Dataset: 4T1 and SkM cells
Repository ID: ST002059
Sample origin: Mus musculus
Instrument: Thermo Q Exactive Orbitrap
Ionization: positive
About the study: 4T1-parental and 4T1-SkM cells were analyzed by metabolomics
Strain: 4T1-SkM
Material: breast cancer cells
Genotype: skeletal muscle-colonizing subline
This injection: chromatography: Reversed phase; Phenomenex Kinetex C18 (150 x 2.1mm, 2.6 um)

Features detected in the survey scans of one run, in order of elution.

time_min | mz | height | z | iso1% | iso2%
4.59 | 176.927 | 2.1e4 | - | - | -
4.60 | 187.964 | 6.0e4 | - | - | -
4.60 | 197.117 | 2.7e4 | - | - | -
4.61 | 99.514 | 3.5e4 | - | - | -
4.61 | 198.977 | 3.1e4 | - | - | -
4.61 | 83.536 | 2.9e4 | - | - | -
4.61 | 104.107 | 4.9e4 | - | - | -
4.61 | 103.956 | 2.7e4 | - | - | -
4.61 | 171.034 | 2.4e4 | - | - | -
4.61 | 141.055 | 2.1e4 | - | - | -
4.62 | 90.008 | 6.4e4 | - | - | -
4.62 | 184.989 | 3.5e4 | - | - | -
4.62 | 173.977 | 3.0e4 | - | - | -
4.62 | 117.055 | 2.2e4 | - | - | -
4.62 | 83.517 | 2.0e4 | - | - | -
4.62 | 584.088 | 5.0e4 | - | - | -
4.62 | 114.016 | 2.3e4 | - | - | -
4.62 | 78.999 | 2.3e4 | - | - | -
4.62 | 172.097 | 2.1e4 | - | - | -
4.63 | 103.087 | 4.2e4 | - | - | -
4.63 | 87.055 | 3.2e4 | - | - | -
4.63 | 100.529 | 3.0e4 | - | - | -
4.63 | 106.029 | 2.7e4 | - | - | -
4.63 | 166.943 | 2.4e4 | - | - | -
4.63 | 130.123 | 2.4e4 | - | - | -
4.63 | 145.122 | 1.8e4 | - | - | -
4.64 | 107.085 | 2.6e4 | - | - | -
4.65 | 108.958 | 9.3e4 | - | - | -
4.65 | 135.945 | 6.3e4 | - | - | -
4.65 | 187.133 | 3.7e4 | - | - | -
4.65 | 106.520 | 2.8e4 | - | - | -
4.65 | 249.938 | 2.7e4 | - | - | -
4.65 | 190.003 | 2.1e4 | - | - | -
4.65 | 235.169 | 2.3e4 | - | - | -
4.65 | 223.169 | 2.2e4 | - | - | -
4.66 | 129.055 | 3.6e4 | - | - | -
4.66 | 139.048 | 2.2e4 | - | - | -
4.67 | 234.947 | 2.4e4 | - | - | -
4.67 | 112.520 | 4.8e4 | - | - | -
4.68 | 108.536 | 4.6e4 | - | - | -
4.68 | 83.037 | 2.1e4 | - | - | -
4.68 | 130.123 | 1.7e4 | - | - | -
4.69 | 136.953 | 6.4e4 | - | - | -
4.69 | 178.975 | 2.9e4 | - | - | -
4.69 | 316.914 | 2.8e4 | - | - | -
4.69 | 303.883 | 2.8e4 | - | - | -
4.69 | 146.053 | 2.7e4 | - | - | -
4.69 | 145.954 | 2.5e4 | - | - | -
4.69 | 211.940 | 2.4e4 | - | - | -
4.69 | 140.011 | 2.4e4 | - | - | -
4.69 | 201.148 | 1.8e4 | - | - | -
4.69 | 111.080 | 2.7e4 | - | - | -
4.69 | 248.900 | 2.3e4 | - | - | -
4.69 | 224.996 | 2.3e4 | - | - | -
4.69 | 204.087 | 1.9e4 | - | - | -
4.70 | 179.493 | 2.7e4 | - | - | -
4.71 | 113.035 | 2.6e4 | - | - | -
4.72 | 214.089 | 2.6e4 | - | - | -
4.72 | 149.060 | 2.5e4 | - | - | -
4.72 | 303.921 | 2.2e4 | - | - | -
4.73 | 90.008 | 5.0e4 | - | - | -
4.73 | 67.510 | 2.5e4 | - | - | -
4.73 | 172.097 | 1.8e4 | - | - | -
4.73 | 113.096 | 1.6e4 | - | - | -
4.74 | 97.029 | 3.7e4 | - | - | -
4.74 | 113.035 | 3.3e4 | - | - | -
4.74 | 90.020 | 2.6e4 | - | - | -
4.74 | 117.055 | 2.4e4 | - | - | -
4.74 | 237.221 | 1.8e4 | - | - | -
4.75 | 106.520 | 2.3e4 | - | - | -
4.75 | 117.102 | 1.8e4 | - | - | -
4.76 | 183.982 | 2.7e4 | - | - | -
4.76 | 198.977 | 2.2e4 | - | - | -
4.76 | 150.027 | 2.2e4 | - | - | -
4.76 | 190.967 | 2.2e4 | - | - | -
4.76 | 137.964 | 2.1e4 | - | - | -
4.76 | 165.091 | 1.9e4 | - | - | -
4.77 | 112.519 | 3.6e4 | - | - | -
4.77 | 178.975 | 2.6e4 | - | - | -
4.77 | 83.038 | 2.1e4 | - | - | -
4.77 | 241.998 | 1.8e4 | - | - | -
4.77 | 223.169 | 2.5e4 | - | - | -
4.77 | 139.048 | 2.2e4 | - | - | -
4.77 | 113.529 | 2.1e4 | - | - | -
4.78 | 142.123 | 2.1e4 | - | - | -
4.78 | 145.930 | 2.0e4 | - | - | -
4.78 | 113.096 | 2.0e4 | - | - | -
4.78 | 149.060 | 1.9e4 | - | - | -
4.78 | 113.035 | 3.3e4 | - | - | -
4.78 | 124.112 | 1.8e4 | - | - | -
4.79 | 104.107 | 2.9e4 | - | - | -
4.79 | 130.123 | 2.2e4 | - | - | -
4.79 | 176.952 | 2.0e4 | - | - | -
4.80 | 81.014 | 3.0e4 | - | - | -
4.80 | 119.014 | 2.4e4 | - | - | -
4.80 | 86.026 | 2.2e4 | - | - | -
4.80 | 269.247 | 1.8e4 | - | - | -
4.81 | 95.031 | 2.2e4 | - | - | -
4.82 | 112.520 | 3.5e4 | - | - | -
4.82 | 75.100 | 1.8e4 | - | - | -
4.82 | 205.086 | 1.6e4 | - | - | -
4.83 | 107.031 | 2.4e4 | - | - | -
4.83 | 135.992 | 2.0e4 | - | - | -
4.84 | 140.002 | 2.3e4 | - | - | -
4.84 | 190.003 | 2.0e4 | - | - | -
4.84 | 76.076 | 1.8e4 | - | - | -
4.84 | 93.015 | 1.7e4 | - | - | -
4.85 | 166.943 | 1.5e4 | - | - | -
4.85 | 138.991 | 2.1e4 | - | - | -
4.85 | 223.169 | 1.9e4 | - | - | -
4.85 | 158.981 | 1.6e4 | - | - | -
4.86 | 115.087 | 1.8e4 | - | - | -
4.86 | 225.148 | 1.6e4 | - | - | -
4.86 | 110.522 | 4.0e5 | - | - | -
4.86 | 201.148 | 2.1e4 | - | - | -
4.87 | 174.991 | 2.4e4 | - | - | -
4.87 | 94.547 | 2.0e4 | - | - | -
4.87 | 73.532 | 1.9e4 | - | - | -
4.87 | 174.112 | 1.9e4 | - | - | -
4.87 | 176.953 | 1.7e4 | - | - | -
4.87 | 198.010 | 1.6e4 | - | - | -
4.88 | 165.091 | 1.9e4 | - | - | -
4.88 | 113.035 | 3.6e4 | - | - | -
4.89 | 110.522 | 3.7e5 | - | - | -
4.89 | 235.959 | 2.6e4 | - | - | -
4.89 | 199.996 | 2.2e4 | - | - | -
4.89 | 277.965 | 2.1e4 | - | - | -
4.89 | 172.097 | 2.0e4 | - | - | -
4.89 | 141.055 | 1.9e4 | - | - | -
4.90 | 112.519 | 2.7e4 | - | - | -
4.90 | 130.522 | 2.0e4 | - | - | -
4.90 | 113.529 | 1.9e4 | - | - | -
4.91 | 75.100 | 2.0e4 | - | - | -
4.91 | 138.991 | 2.0e4 | - | - | -
4.91 | 392.287 | 1.9e4 | - | - | -
4.91 | 152.071 | 1.7e4 | - | - | -
4.91 | 110.522 | 4.2e5 | - | - | -
4.92 | 170.117 | 2.0e4 | - | - | -
4.92 | 128.971 | 1.8e4 | - | - | -
4.93 | 112.520 | 3.7e4 | - | - | -
4.93 | 214.089 | 2.0e4 | - | - | -
4.93 | 137.964 | 1.6e4 | - | - | -
4.93 | 90.020 | 2.3e4 | - | - | -
4.94 | 237.221 | 2.0e4 | - | - | -
4.94 | 124.112 | 1.9e4 | - | - | -
4.94 | 171.034 | 1.9e4 | - | - | -
4.95 | 129.054 | 3.0e4 | - | - | -
4.95 | 224.988 | 2.7e4 | - | - | -
4.95 | 302.914 | 2.2e4 | - | - | -
4.95 | 187.964 | 2.2e4 | - | - | -
4.96 | 141.051 | 1.9e4 | - | - | -
4.96 | 241.179 | 2.4e4 | - | - | -
4.96 | 163.002 | 1.8e4 | - | - | -
4.98 | 112.520 | 2.4e4 | - | - | -
4.98 | 177.007 | 2.0e4 | - | - | -
4.98 | 173.956 | 1.6e4 | - | - | -
4.99 | 100.030 | 2.8e4 | - | - | -
